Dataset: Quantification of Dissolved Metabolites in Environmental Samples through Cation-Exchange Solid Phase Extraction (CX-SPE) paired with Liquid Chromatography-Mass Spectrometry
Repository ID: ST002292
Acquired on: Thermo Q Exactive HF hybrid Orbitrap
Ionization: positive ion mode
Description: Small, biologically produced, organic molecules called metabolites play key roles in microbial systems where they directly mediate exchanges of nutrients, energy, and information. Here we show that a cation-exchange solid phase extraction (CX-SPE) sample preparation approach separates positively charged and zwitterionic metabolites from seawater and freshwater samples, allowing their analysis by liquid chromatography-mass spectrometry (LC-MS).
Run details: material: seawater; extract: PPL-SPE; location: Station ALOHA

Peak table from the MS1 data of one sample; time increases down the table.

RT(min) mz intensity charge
15.16 92.071 2.4e4 -
15.21 250.051 6.2e4 -
15.21 222.879 2.3e4 -
15.21 198.124 1.9e4 -
15.23 235.081 3.8e4 -
15.25 376.008 2.7e4 -
15.33 95.044 1.8e4 -
15.34 193.095 3.1e4 -
15.43 207.018 3.7e4 -
15.43 108.045 2.2e4 -
15.43 97.051 2.2e4 -
15.44 112.062 8.8e4 -
15.44 96.056 5.2e4 -
15.44 405.200 4.2e4 -
15.44 120.056 4.0e4 -
15.44 70.041 2.2e4 -
15.46 139.988 4.7e4 -
15.48 360.868 1.7e4 -
15.49 193.002 3.8e4 -
15.51 115.964 2.0e4 -
15.53 141.983 2.1e4 -
15.54 477.215 3.0e4 -
15.56 178.986 3.4e4 -
15.56 122.060 1.8e4 -
15.66 245.079 2.9e4 -
15.67 101.108 2.9e4 -
15.67 230.917 2.1e4 -
15.74 208.934 2.1e4 -
15.77 157.097 1.7e4 -
15.84 91.030 1.4e5 -
15.97 87.092 1.9e5 -
15.98 216.096 1.8e4 -
16.02 382.130 4.1e4 -
16.03 109.102 1.7e4 -
16.17 162.907 1.7e4 -
16.18 294.952 4.6e4 -
16.25 313.143 2.5e4 -
16.27 184.889 3.4e4 -
16.33 105.045 5.1e4 -
16.43 166.975 2.7e4 -
16.48 126.970 2.3e4 -
16.64 212.075 3.2e4 -
16.66 115.123 2.4e4 -
16.79 130.123 4.5e4 -
16.79 133.097 4.3e4 -
16.94 322.911 3.7e4 -
16.96 396.917 2.6e4 -
17.01 399.891 1.7e4 -
17.04 212.075 3.1e4 -
17.06 400.888 5.3e4 -
17.07 117.114 1.9e5 -
17.09 285.229 1.7e4 -
17.34 382.877 2.7e4 -
17.39 176.140 1.8e4 -
17.42 112.062 4.6e4 -
17.42 97.051 2.0e4 -
17.49 244.933 3.1e4 -
17.49 422.869 3.0e4 -
17.49 266.915 2.4e4 -
17.52 304.900 2.3e4 -
17.55 256.059 2.2e4 -
17.60 104.107 4.8e4 -
17.68 278.903 2.8e4 -
17.98 60.067 9.3e4 -
18.01 155.087 4.7e4 -
18.03 140.959 2.9e4 -
18.13 61.062 4.7e4 -
18.18 344.892 2.4e4 -
18.24 91.030 1.1e5 -
18.31 61.068 3.3e4 -
18.36 112.062 7.6e4 -
18.36 96.056 5.8e4 -
18.36 120.056 3.5e4 -
18.36 85.051 2.0e4 -
18.36 70.041 1.9e4 -
18.38 153.090 1.2e5 -
18.57 212.033 4.8e4 -
18.59 189.020 2.3e4 -
18.59 270.129 2.2e4 -
18.61 148.061 3.5e4 -
18.65 162.009 1.9e5 -
18.65 179.035 1.7e5 -
18.70 146.926 1.8e4 -
18.75 164.007 8.9e4 -
18.79 181.034 8.2e4 -
18.84 296.053 2.6e4 -
18.92 252.025 2.1e4 -
19.12 80.948 4.3e4 -
19.17 87.092 2.0e5 -
19.17 82.946 1.9e4 -
19.33 112.062 6.0e4 -
19.33 85.051 1.7e4 -
19.35 97.051 1.8e4 -
19.48 351.938 2.0e4 -
19.79 175.119 2.9e4 -
19.84 207.018 1.8e4 -
19.86 122.970 1.8e4 -
19.96 230.917 2.3e4 -
20.04 216.097 2.2e4 -
20.07 84.012 1.9e4 -
20.09 198.001 6.7e4 -
20.11 87.092 8.1e4 -
20.17 130.958 2.1e4 -
20.17 124.004 2.0e4 -
20.21 274.944 1.7e4 -
20.22 129.957 3.2e4 -
20.22 165.071 2.6e4 -
20.37 362.023 2.2e4 -
20.39 187.945 2.9e4 -
20.40 140.972 1.8e4 -
20.52 174.001 1.9e4 -
20.57 226.905 2.5e4 -
20.57 184.920 2.4e4 -
20.57 218.936 2.4e4 -
20.57 202.180 2.0e4 -
20.60 86.097 2.2e4 -
20.62 452.881 2.5e4 -
20.63 374.904 4.8e4 -
20.70 274.910 1.4e5 -
20.70 292.908 6.6e4 -
20.70 340.882 5.8e4 -
20.70 438.842 2.2e4 -
20.70 202.934 2.1e4 -
20.72 102.013 3.7e4 -
20.72 402.883 3.0e4 -
20.72 179.061 2.4e4 -
20.78 119.040 6.7e4 -
20.80 122.007 1.1e5 -
20.80 375.937 2.5e4 -
20.80 203.956 2.2e4 -
20.80 208.934 1.7e4 -
20.81 240.919 2.0e4 -
20.88 124.044 4.7e4 -
20.88 186.912 3.1e4 -
20.88 464.844 2.0e4 -
20.88 244.905 1.9e4 -
20.90 161.050 1.0e5 -
20.90 300.885 2.4e4 -
21.01 74.061 1.8e5 -
21.01 262.904 2.0e4 -
21.01 418.893 1.9e4 -
21.01 380.900 1.8e4 -
21.01 378.902 1.8e4 -
21.03 116.002 2.6e4 -
21.03 163.033 2.0e4 -
21.04 87.092 1.5e5 -
21.04 139.123 4.6e4 -
21.04 166.046 3.3e4 -
21.04 297.960 2.7e4 -
21.04 151.035 2.4e4 -
21.06 296.926 2.9e4 -
21.06 179.990 2.5e4 -
21.06 137.050 2.4e4 -
21.14 82.538 2.5e4 -
21.16 78.956 3.6e4 -
21.19 197.017 4.3e4 -
21.19 221.017 3.5e4 -
21.19 292.876 3.3e4 -
21.19 358.881 3.0e4 -
21.19 288.883 1.9e4 -
21.21 125.038 1.5e5 -
21.21 124.041 1.3e5 -
21.21 226.937 1.0e5 -
21.21 310.877 5.6e4 -
21.21 145.076 5.2e4 -
21.21 296.918 3.6e4 -
21.21 157.029 2.5e4 -
21.21 376.849 2.3e4 -
21.21 164.930 2.2e4 -
21.21 398.873 1.7e4 -
21.22 144.928 1.9e5 -
21.22 142.052 3.2e4 -
21.22 290.884 2.5e4 -
21.22 159.062 2.2e4 -
21.29 270.885 7.8e4 -
21.29 202.922 6.9e4 -
21.31 268.894 3.5e4 -
21.31 188.942 3.3e4 -
21.32 82.014 8.9e4 -
21.32 180.045 7.2e4 -
21.32 222.911 4.5e4 -
21.32 380.875 2.4e4 -
21.34 168.946 2.0e5 -
21.34 166.065 8.5e4 -
21.34 182.078 7.8e4 -
21.34 165.067 6.4e4 -
21.34 250.892 4.0e4 -
21.34 83.015 1.8e4 -
21.35 136.950 2.2e4 -
21.37 102.022 1.8e4 -
21.40 256.984 1.7e4 -
21.44 100.025 9.7e4 -
21.44 143.048 4.3e4 -
21.44 318.901 4.0e4 -
21.45 328.875 2.6e4 -
21.45 115.964 1.7e4 -
21.47 118.035 2.0e4 -
21.49 96.958 3.6e4 -
21.52 142.098 1.6e5 -
21.52 117.103 1.0e5 -
21.52 113.108 8.6e4 -
21.52 138.103 6.6e4 -
21.52 129.102 5.4e4 -
